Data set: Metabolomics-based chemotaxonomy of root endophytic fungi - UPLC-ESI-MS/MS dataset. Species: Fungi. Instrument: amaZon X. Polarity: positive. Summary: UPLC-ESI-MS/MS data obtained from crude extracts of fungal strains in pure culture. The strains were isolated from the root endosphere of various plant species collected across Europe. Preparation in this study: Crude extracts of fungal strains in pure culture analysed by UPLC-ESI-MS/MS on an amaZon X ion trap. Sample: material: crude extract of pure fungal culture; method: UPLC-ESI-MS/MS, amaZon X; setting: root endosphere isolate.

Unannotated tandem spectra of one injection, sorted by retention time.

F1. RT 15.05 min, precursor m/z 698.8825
653.353 100
654.361 22
652.948 16
654.090 15
617.241 11
533.199 9
489.199 8
365.209 7
328.960 7
449.053 7
691.491 7
344.714 6
681.467 5
377.147 5

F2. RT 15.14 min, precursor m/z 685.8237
429.015 100
489.267 98
683.568 87
683.249 85
667.463 70
431.096 65
641.439 65
447.054 61
601.313 59
512.154 57
627.460 54
583.049 48
557.147 44
346.959 43

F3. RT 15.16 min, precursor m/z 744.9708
663.409 100
664.302 57
607.296 27
675.237 15
665.430 15
675.405 12
674.209 10
609.252 9
742.494 8
440.147 8
357.084 7
590.209 7
516.022 6
676.604 6

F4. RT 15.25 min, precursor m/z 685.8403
683.363 100
667.326 30
666.575 25
446.022 24
683.559 21
601.333 20
513.303 19
539.229 18
684.286 16
413.209 15
617.147 12
258.897 12
404.084 11
243.022 11

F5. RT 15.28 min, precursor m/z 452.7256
312.231 100
313.219 25
310.183 14
172.216 6
313.359 5
184.132 4
185.143 3

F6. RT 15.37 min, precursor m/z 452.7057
312.193 100
313.197 23
310.219 16
172.144 14
310.331 3

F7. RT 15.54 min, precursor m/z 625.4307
623.457 100
375.015 64
419.039 43
541.241 40
623.670 34
513.103 31
376.056 30
391.053 29
345.115 28
436.001 27
514.104 25
342.933 24
242.962 24
286.989 23

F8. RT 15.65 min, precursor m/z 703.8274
569.218 100
418.986 62
389.927 48
388.986 40
570.299 24
685.305 23
285.036 20
419.981 15
701.320 11
504.147 10
445.178 8
307.178 7
552.273 7
683.871 7

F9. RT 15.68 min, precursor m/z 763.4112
681.335 100
529.259 83
682.394 79
530.220 66
681.525 38
548.278 30
547.318 30
681.041 27
547.114 24
413.114 21
412.911 21
680.809 18
681.968 16
683.131 15

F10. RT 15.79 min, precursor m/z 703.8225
636.386 100
621.342 72
674.397 59
431.461 58
636.116 55
569.224 53
418.938 36
517.243 35
503.241 33
620.745 30
701.584 28
638.865 24
635.430 23
686.023 22

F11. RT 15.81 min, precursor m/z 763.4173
621.301 100
681.417 93
719.447 84
682.308 82
721.397 74
622.421 73
624.984 72
720.381 71
353.084 58
683.243 58
721.589 47
640.482 44
696.397 40
621.462 38

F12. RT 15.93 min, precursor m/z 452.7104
312.214 100
313.293 20
310.292 13
172.152 9
313.898 4
183.959 4
185.054 3
